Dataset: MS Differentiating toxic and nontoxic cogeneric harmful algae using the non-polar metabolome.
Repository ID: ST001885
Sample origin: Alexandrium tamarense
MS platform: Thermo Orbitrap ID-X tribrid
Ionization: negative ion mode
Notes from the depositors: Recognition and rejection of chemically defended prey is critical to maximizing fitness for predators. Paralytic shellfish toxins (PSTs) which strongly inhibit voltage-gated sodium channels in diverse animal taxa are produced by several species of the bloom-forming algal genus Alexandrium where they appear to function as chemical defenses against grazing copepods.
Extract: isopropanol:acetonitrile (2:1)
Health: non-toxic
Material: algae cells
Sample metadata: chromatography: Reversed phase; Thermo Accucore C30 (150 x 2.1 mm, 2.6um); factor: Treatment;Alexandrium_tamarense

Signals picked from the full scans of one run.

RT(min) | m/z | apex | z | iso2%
3.37 | 259.002 | 1.2e5 | - | -
3.37 | 670.482 | 9.2e4 | - | -
3.37 | 368.999 | 8.4e4 | - | -
3.37 | 209.004 | 8.2e4 | - | -
3.37 | 180.989 | 7.6e4 | - | -
3.37 | 569.022 | 7.4e4 | - | -
3.38 | 588.430 | 4.1e5 | 1 | -
3.38 | 981.580 | 3.8e5 | 1 | 21
3.38 | 1001.513 | 2.6e5 | 1 | -
3.38 | 844.530 | 2.2e5 | 1 | -
3.38 | 901.494 | 1.2e5 | 1 | -
3.38 | 880.595 | 1.0e5 | - | -
3.38 | 1445.755 | 8.6e4 | 1 | -
3.38 | 351.008 | 8.6e4 | - | -
3.38 | 858.574 | 8.4e4 | - | -
3.39 | 823.477 | 1.6e5 | 1 | -
3.39 | 231.932 | 1.4e5 | - | -
3.39 | 923.475 | 1.2e5 | 1 | -
3.39 | 887.426 | 1.1e5 | - | -
3.39 | 1019.614 | 8.1e4 | 1 | -
3.39 | 1597.989 | 7.9e4 | - | -
3.39 | 676.479 | 7.7e4 | - | -
3.40 | 863.564 | 1.8e5 | 1 | -
3.40 | 579.416 | 9.2e4 | - | -
3.40 | 774.504 | 7.8e4 | - | -
3.41 | 159.975 | 2.0e5 | - | -
3.41 | 1006.578 | 1.2e5 | 1 | -
3.41 | 204.989 | 9.7e4 | - | -
3.41 | 156.981 | 8.9e4 | - | -
3.41 | 1016.551 | 8.2e4 | 1 | -
3.41 | 435.007 | 7.1e4 | - | -
3.42 | 509.395 | 3.3e5 | 1 | -
3.42 | 458.397 | 3.1e5 | 1 | -
3.42 | 299.099 | 2.3e5 | - | -
3.42 | 949.534 | 2.2e5 | 1 | 23
3.42 | 792.563 | 1.9e5 | 1 | -
3.42 | 793.511 | 1.8e5 | 1 | -
3.42 | 993.664 | 1.6e5 | 1 | -
3.42 | 323.013 | 1.2e5 | - | -
3.42 | 341.004 | 1.2e5 | - | -
3.42 | 308.998 | 1.2e5 | - | -
3.42 | 683.420 | 1.1e5 | - | -
3.42 | 244.986 | 1.1e5 | - | -
3.42 | 345.104 | 1.0e5 | - | -
3.42 | 1010.854 | 1.0e5 | 1 | -
3.42 | 401.005 | 8.3e4 | - | -
3.42 | 756.542 | 8.2e4 | 1 | -
3.42 | 689.463 | 7.3e4 | - | -
3.43 | 861.585 | 3.6e5 | 1 | -
3.43 | 654.487 | 1.8e5 | - | -
3.43 | 773.500 | 1.7e5 | - | -
3.43 | 533.389 | 1.3e5 | - | -
3.43 | 1351.688 | 1.1e5 | - | -
3.43 | 680.430 | 1.1e5 | - | -
3.43 | 276.992 | 1.0e5 | - | -
3.43 | 778.493 | 1.0e5 | - | -
3.43 | 971.554 | 1.0e5 | - | -
3.43 | 732.503 | 9.9e4 | - | -
3.43 | 601.029 | 9.6e4 | - | -
3.44 | 507.479 | 1.2e5 | - | -
3.44 | 672.488 | 1.1e5 | - | -
3.44 | 878.600 | 1.1e5 | - | -
3.45 | 792.526 | 3.9e5 | - | -
3.45 | 197.808 | 2.7e5 | - | -
3.45 | 195.811 | 2.3e5 | - | -
3.45 | 888.570 | 2.2e5 | - | -
3.45 | 1553.992 | 1.9e5 | 1 | -
3.45 | 602.446 | 1.6e5 | - | -
3.45 | 807.538 | 1.2e5 | - | -
3.45 | 822.537 | 8.8e4 | - | -
3.45 | 1079.287 | 7.3e4 | - | -
3.46 | 1161.892 | 2.8e5 | 1 | 42
3.46 | 851.564 | 1.9e5 | 1 | -
3.46 | 1580.007 | 1.3e5 | 1 | 57
3.46 | 1015.529 | 1.1e5 | - | -
3.46 | 869.542 | 9.9e4 | 1 | -
3.46 | 1016.532 | 1.3e5 | - | -
3.46 | 1537.049 | 1.0e5 | - | -
3.46 | 1157.719 | 9.6e4 | - | -
3.46 | 1539.060 | 9.5e4 | 1 | -
3.46 | 1386.005 | 8.5e4 | - | -
3.46 | 804.563 | 7.4e4 | - | -
3.47 | 1553.956 | 2.4e5 | - | -
3.47 | 770.487 | 2.2e5 | - | -
3.47 | 837.576 | 1.8e5 | - | -
3.47 | 793.530 | 1.7e5 | - | -
3.47 | 1615.033 | 8.0e4 | - | -
3.47 | 1632.004 | 7.9e4 | - | -
3.48 | 865.408 | 3.0e5 | 1 | -
3.48 | 763.465 | 1.9e5 | 1 | -
3.48 | 1603.061 | 1.7e5 | - | -
3.48 | 1001.550 | 1.5e5 | 1 | -
3.48 | 753.981 | 1.4e5 | - | -
3.48 | 1536.982 | 1.3e5 | - | -
3.48 | 760.482 | 9.7e4 | - | -
3.49 | 889.616 | 1.5e5 | 1 | -
3.49 | 777.248 | 1.4e5 | - | -
3.49 | 191.498 | 1.2e5 | - | -
3.49 | 713.485 | 1.1e5 | - | -
3.49 | 725.577 | 9.7e4 | - | -
3.49 | 772.559 | 7.8e4 | - | -
3.50 | 173.435 | 2.3e5 | - | -
3.50 | 793.475 | 2.0e5 | 1 | -
3.50 | 809.490 | 1.9e5 | 1 | -
3.50 | 730.475 | 1.7e5 | - | -
3.50 | 854.600 | 8.8e4 | - | -
3.51 | 1602.058 | 2.4e5 | - | -
3.51 | 759.491 | 1.9e5 | - | -
3.51 | 771.546 | 1.9e5 | - | -
3.51 | 812.485 | 1.6e5 | - | -
3.51 | 1633.008 | 1.4e5 | - | -
3.51 | 845.506 | 1.2e5 | - | -
3.51 | 1604.065 | 1.2e5 | - | -
3.51 | 1064.536 | 9.4e4 | - | -
3.52 | 1028.569 | 1.9e5 | - | -
3.52 | 1554.958 | 1.6e5 | 1 | -
3.52 | 1600.045 | 1.6e5 | 1 | -
3.52 | 835.477 | 1.6e5 | - | -
3.52 | 1027.566 | 1.4e5 | - | -
3.52 | 1633.072 | 1.3e5 | - | -
3.52 | 1541.015 | 1.3e5 | - | -
3.52 | 1557.990 | 1.1e5 | 1 | -
3.52 | 818.569 | 8.6e4 | - | -
3.52 | 1596.092 | 7.9e4 | - | -
3.53 | 717.495 | 3.7e5 | 1 | -
3.53 | 1366.976 | 3.7e5 | 1 | -
3.53 | 999.498 | 2.5e5 | 1 | -
3.53 | 743.511 | 1.5e5 | - | -
3.53 | 1237.779 | 1.4e5 | 1 | -
3.53 | 225.008 | 1.3e5 | - | -
3.53 | 705.471 | 8.5e4 | - | -
3.53 | 916.595 | 7.2e4 | - | -
3.54 | 957.580 | 3.2e5 | 1 | 29
3.54 | 1552.068 | 1.1e5 | - | -
3.54 | 724.573 | 9.3e4 | - | -
3.55 | 794.506 | 2.4e5 | 1 | -
3.55 | 625.422 | 1.4e5 | - | -
3.55 | 877.580 | 1.3e5 | 1 | -
3.55 | 667.498 | 1.0e5 | - | -
3.56 | 896.585 | 1.0e5 | 1 | -
3.57 | 839.532 | 3.1e5 | 1 | 31
3.57 | 794.510 | 1.6e5 | 1 | -
3.58 | 972.604 | 3.5e5 | 1 | 21
3.58 | 1495.060 | 1.2e5 | 1 | -
3.58 | 391.001 | 1.0e5 | - | -
3.58 | 739.500 | 9.7e4 | 1 | -
3.58 | 467.422 | 9.1e4 | - | -
3.58 | 1634.191 | 3.4e5 | 1 | 54
3.58 | 1651.117 | 8.5e4 | 1 | -
3.59 | 951.235 | 3.9e5 | 1 | 48
3.59 | 894.588 | 2.1e5 | 1 | -
3.59 | 805.559 | 1.9e5 | 1 | -
3.59 | 933.580 | 1.6e5 | 1 | 25
3.59 | 766.524 | 7.5e4 | - | -
3.59 | 764.545 | 7.4e4 | - | -
3.60 | 743.487 | 2.0e5 | 1 | -
3.60 | 1741.137 | 1.7e5 | 1 | 49
3.60 | 842.561 | 1.2e5 | 1 | -
3.61 | 731.487 | 2.8e5 | 1 | -
3.61 | 1629.129 | 1.2e5 | 1 | 75
3.61 | 930.632 | 7.2e4 | - | -
3.62 | 905.544 | 2.5e5 | - | -
3.62 | 666.495 | 2.4e5 | - | -
3.62 | 1499.086 | 8.3e4 | 1 | -
3.63 | 1606.032 | 1.8e5 | 1 | 34
3.64 | 804.584 | 2.0e5 | 1 | -
3.64 | 949.506 | 2.0e5 | 1 | -
3.64 | 949.534 | 7.6e4 | - | -
3.65 | 806.542 | 4.0e5 | 1 | 15
3.65 | 883.488 | 3.5e5 | 1 | -
3.65 | 759.482 | 3.3e5 | 1 | 43
3.65 | 999.498 | 2.8e5 | 1 | 18
3.65 | 902.586 | 1.7e5 | 1 | -
3.65 | 538.350 | 1.5e5 | - | -
3.65 | 906.547 | 1.5e5 | 1 | -
3.65 | 786.501 | 1.2e5 | - | -
3.65 | 1590.093 | 1.1e5 | 1 | 57
3.65 | 910.536 | 1.0e5 | 1 | -
3.65 | 303.007 | 9.3e4 | - | -
3.65 | 1749.111 | 8.8e4 | 1 | -
3.66 | 1017.577 | 3.8e5 | 1 | 24
3.66 | 1259.701 | 2.3e5 | - | -
3.66 | 864.546 | 1.7e5 | - | -
3.66 | 696.542 | 1.7e5 | 1 | -
3.66 | 1051.490 | 1.1e5 | 1 | -
3.66 | 821.589 | 1.0e5 | - | -
3.66 | 660.461 | 9.2e4 | 1 | -
3.66 | 337.029 | 8.5e4 | - | -
3.66 | 951.599 | 7.8e4 | 1 | -
3.67 | 933.567 | 2.5e5 | 1 | 19
3.67 | 821.554 | 1.9e5 | 1 | -
3.67 | 433.263 | 1.1e5 | - | -
3.67 | 231.932 | 1.1e5 | - | -
3.67 | 226.995 | 9.5e4 | - | -
3.67 | 826.533 | 7.7e4 | - | -
3.68 | 867.530 | 3.6e5 | 1 | -
3.68 | 919.558 | 3.4e5 | 1 | 21
3.68 | 662.500 | 1.6e5 | 1 | -
3.68 | 801.516 | 1.6e5 | 1 | -
3.68 | 882.563 | 1.4e5 | 1 | -
3.68 | 786.530 | 1.2e5 | 1 | -
3.68 | 244.986 | 7.2e4 | - | -
3.68 | 351.008 | 7.1e4 | - | -
3.69 | 701.500 | 3.1e5 | 1 | -
3.69 | 1045.576 | 2.4e5 | 1 | 17
3.69 | 664.516 | 1.4e5 | 1 | -
3.69 | 1260.705 | 1.3e5 | - | -
3.69 | 862.567 | 1.3e5 | - | -
3.69 | 723.465 | 1.1e5 | 1 | -
3.69 | 533.043 | 7.1e4 | - | -
3.70 | 293.176 | 1.9e5 | - | -
3.70 | 983.595 | 1.8e5 | 1 | -
3.70 | 373.010 | 1.6e5 | - | -
3.70 | 693.429 | 1.6e5 | 1 | -
3.70 | 958.612 | 1.3e5 | - | -
3.70 | 897.642 | 1.2e5 | 1 | -
3.70 | 487.020 | 1.0e5 | - | -
3.70 | 455.422 | 9.4e4 | - | -
3.70 | 515.016 | 7.3e4 | - | -
3.70 | 218.989 | 7.1e4 | - | -
3.70 | 746.469 | 2.1e5 | - | -
3.70 | 795.527 | 1.5e5 | - | -
3.70 | 405.017 | 1.2e5 | - | -
3.70 | 437.023 | 1.1e5 | - | -
3.70 | 387.026 | 1.0e5 | - | -
3.70 | 1093.303 | 9.4e4 | 1 | -
3.70 | 300.992 | 8.6e4 | - | -
3.71 | 299.099 | 3.3e5 | - | -
3.71 | 823.569 | 3.1e5 | 1 | 12
3.71 | 291.008 | 1.3e5 | - | -
3.71 | 788.532 | 1.0e5 | - | -
3.71 | 720.448 | 8.3e4 | 1 | -
3.71 | 727.516 | 8.1e4 | - | -
3.71 | 897.589 | 7.8e4 | - | -
3.72 | 815.453 | 2.0e5 | 1 | -
3.72 | 746.506 | 1.2e5 | 1 | -
3.72 | 845.542 | 8.6e4 | - | -
3.72 | 241.011 | 7.8e4 | - | -
3.73 | 1161.636 | 1.6e5 | 1 | 30
3.73 | 345.104 | 1.6e5 | - | -
3.73 | 1307.640 | 1.2e5 | - | -
3.73 | 968.684 | 1.0e5 | - | -
3.73 | 732.503 | 9.3e4 | - | -
3.73 | 159.975 | 9.3e4 | - | -
3.73 | 695.525 | 7.8e4 | - | -
3.73 | 715.500 | 7.6e4 | - | -
3.74 | 861.498 | 2.2e5 | 1 | -
3.74 | 842.579 | 1.9e5 | 1 | -
3.74 | 686.476 | 1.8e5 | 1 | -
3.74 | 902.637 | 1.7e5 | 1 | -
3.74 | 355.019 | 1.1e5 | - | -
3.74 | 1081.501 | 1.0e5 | 1 | -
3.74 | 1043.561 | 9.4e4 | - | -
3.74 | 1125.658 | 9.2e4 | - | -
3.74 | 305.023 | 7.9e4 | - | -
3.74 | 1029.509 | 7.3e4 | - | -
3.74 | 783.482 | 7.3e4 | - | -
3.75 | 906.632 | 2.5e5 | 1 | -
3.75 | 933.539 | 2.3e5 | 1 | -
3.75 | 933.504 | 1.3e5 | - | -
3.75 | 882.610 | 1.2e5 | 1 | -
3.75 | 809.498 | 1.1e5 | 1 | -
3.75 | 1035.496 | 1.0e5 | 1 | -
3.75 | 963.549 | 9.0e4 | 1 | -
3.76 | 793.503 | 3.7e5 | 1 | 22
3.76 | 1071.633 | 2.6e5 | 1 | 22
3.76 | 816.519 | 2.3e5 | 1 | -
3.76 | 794.488 | 1.8e5 | 1 | -
3.76 | 789.516 | 1.8e5 | 1 | -
3.76 | 649.422 | 1.0e5 | - | -
3.76 | 419.032 | 8.5e4 | - | -
3.76 | 670.482 | 8.5e4 | - | -
3.76 | 449.023 | 7.8e4 | - | -
3.76 | 368.999 | 7.1e4 | - | -
3.76 | 969.687 | 7.1e4 | - | -
3.77 | 699.465 | 2.6e5 | 1 | -
3.77 | 635.453 | 1.5e5 | 1 | -
3.77 | 727.500 | 1.5e5 | 1 | -
3.77 | 815.532 | 1.1e5 | 1 | 61
3.77 | 323.013 | 1.0e5 | - | -
3.78 | 905.544 | 1.8e5 | - | -
3.78 | 1165.637 | 8.4e4 | 1 | -
3.78 | 980.570 | 7.6e4 | - | -
3.79 | 830.535 | 8.7e4 | 1 | -
3.79 | 832.595 | 7.2e4 | - | -
3.80 | 913.586 | 3.7e5 | - | -
3.80 | 765.516 | 1.0e5 | - | -
3.81 | 1897.246 | 1.6e5 | 1 | 87
3.81 | 1712.179 | 1.1e5 | - | -
3.81 | 1714.186 | 7.4e4 | - | -
3.82 | 784.553 | 1.4e5 | - | -
3.84 | 784.574 | 2.4e5 | 1 | 31
3.84 | 1679.194 | 1.3e5 | 1 | 102
3.84 | 851.624 | 1.1e5 | - | -
3.84 | 837.652 | 1.1e5 | - | -
3.84 | 1468.091 | 8.1e4 | 1 | 76
3.85 | 785.561 | 1.8e5 | 1 | -
3.85 | 858.241 | 7.5e4 | - | -
3.86 | 784.562 | 1.9e5 | - | -
3.86 | 1544.160 | 1.1e5 | 1 | -
3.87 | 719.487 | 3.7e5 | 1 | 14
3.87 | 846.529 | 1.6e5 | 1 | -
3.87 | 742.503 | 1.2e5 | - | -
3.87 | 785.577 | 1.0e5 | - | -
3.88 | 914.589 | 1.3e5 | - | -
3.88 | 1546.100 | 1.3e5 | 1 | -
3.89 | 1713.183 | 1.1e5 | - | -
3.89 | 753.516 | 8.2e4 | - | -
3.89 | 1546.168 | 7.1e4 | - | -
3.90 | 1505.071 | 1.6e5 | 1 | 59
3.90 | 796.529 | 1.3e5 | - | -
3.90 | 756.518 | 1.0e5 | - | -
3.90 | 619.375 | 7.8e4 | - | -
3.91 | 972.627 | 2.1e5 | 1 | 28
3.92 | 631.334 | 1.7e5 | 1 | 27
3.92 | 745.511 | 1.6e5 | 1 | 55
3.92 | 837.585 | 1.6e5 | 1 | -
3.92 | 749.481 | 1.6e5 | 1 | -
3.92 | 875.562 | 1.2e5 | - | -
3.93 | 811.475 | 2.6e5 | 1 | 32
3.93 | 772.558 | 2.5e5 | 1 | -
3.93 | 1487.982 | 1.2e5 | 1 | 63
3.93 | 1552.070 | 7.7e4 | 1 | -
3.94 | 1615.129 | 3.3e5 | 1 | 52
3.94 | 1074.593 | 1.1e5 | 1 | -
3.94 | 586.484 | 7.6e4 | - | -
3.94 | 1043.561 | 2.6e5 | 1 | 32
3.94 | 843.412 | 1.7e5 | - | -
3.94 | 1681.993 | 1.4e5 | 1 | 69
3.94 | 1123.664 | 1.2e5 | - | -
3.94 | 1624.115 | 1.1e5 | 1 | -
3.94 | 586.328 | 7.5e4 | - | -
3.95 | 1013.514 | 1.5e5 | 1 | -
3.95 | 975.515 | 1.3e5 | 1 | 30
3.95 | 887.534 | 9.6e4 | 1 | -
3.95 | 674.476 | 8.5e4 | - | -
3.95 | 1667.000 | 8.3e4 | - | -
3.96 | 929.525 | 4.1e5 | 1 | 20
3.96 | 878.528 | 2.6e5 | 1 | -
3.96 | 1780.146 | 2.1e5 | 1 | 76
3.96 | 863.530 | 2.1e5 | 1 | -
3.96 | 1433.001 | 1.5e5 | 1 | -
3.96 | 1459.018 | 1.1e5 | 1 | -
3.96 | 861.534 | 1.0e5 | 1 | -
3.97 | 996.658 | 2.6e5 | 1 | -
3.97 | 1654.055 | 1.9e5 | 1 | 76
3.97 | 871.558 | 1.5e5 | 1 | -
3.97 | 800.569 | 1.1e5 | - | -
3.97 | 1167.927 | 1.1e5 | 1 | -
3.97 | 1107.318 | 7.7e4 | - | -
3.97 | 1124.667 | 7.5e4 | - | -
3.98 | 1567.093 | 2.0e5 | 1 | 73
3.98 | 772.514 | 2.0e5 | 1 | -
3.98 | 951.507 | 1.3e5 | 1 | -
3.98 | 786.530 | 1.2e5 | 1 | -
3.98 | 513.036 | 7.4e4 | - | -
3.99 | 821.542 | 3.7e5 | 1 | 19
3.99 | 231.932 | 1.7e5 | - | -
3.99 | 864.546 | 1.0e5 | - | -
3.99 | 750.552 | 9.0e4 | - | -
3.99 | 449.007 | 7.8e4 | - | -
4.00 | 883.848 | 1.6e5 | 1 | -
4.00 | 173.436 | 1.2e5 | - | -
4.00 | 1756.051 | 7.7e4 | 1 | 90
4.01 | 784.574 | 2.3e5 | 1 | 26
4.01 | 1409.958 | 2.0e5 | 1 | 56
4.01 | 486.428 | 1.8e5 | - | -
4.01 | 717.495 | 1.2e5 | 1 | -
4.01 | 914.598 | 9.0e4 | - | -
4.01 | 697.048 | 8.4e4 | - | -
4.01 | 226.995 | 8.2e4 | - | -
4.01 | 981.488 | 7.9e4 | 1 | -
4.01 | 909.579 | 7.8e4 | - | -
4.01 | 463.023 | 7.6e4 | - | -
4.01 | 401.005 | 7.3e4 | - | -
4.02 | 649.449 | 3.1e5 | 1 | -
4.02 | 988.519 | 1.9e5 | 1 | -
4.02 | 970.527 | 1.5e5 | - | -
4.02 | 850.569 | 1.3e5 | 1 | -
4.02 | 911.482 | 1.1e5 | 1 | -
4.02 | 949.570 | 9.7e4 | - | -
4.02 | 712.492 | 9.7e4 | - | -
4.03 | 761.498 | 1.6e5 | 1 | -
4.03 | 1638.129 | 1.3e5 | 1 | 37
4.03 | 917.544 | 1.1e5 | 1 | -
4.03 | 1621.186 | 9.1e4 | - | -
4.03 | 700.492 | 8.8e4 | - | -
4.04 | 537.426 | 2.5e5 | 1 | -
4.04 | 1080.933 | 2.4e5 | 1 | -
4.04 | 835.569 | 1.6e5 | - | -
4.04 | 885.504 | 7.1e4 | - | -
4.05 | 839.514 | 2.4e5 | 1 | -
4.05 | 1548.119 | 8.1e4 | 1 | -
4.06 | 1025.254 | 3.2e5 | 1 | 65
4.06 | 1644.187 | 2.4e5 | 1 | 48
4.06 | 798.574 | 2.1e5 | 1 | -
4.06 | 969.524 | 1.7e5 | - | -
4.06 | 1712.188 | 1.2e5 | 1 | 84
4.06 | 173.436 | 8.9e4 | - | -
4.06 | 1622.189 | 8.4e4 | 1 | 88
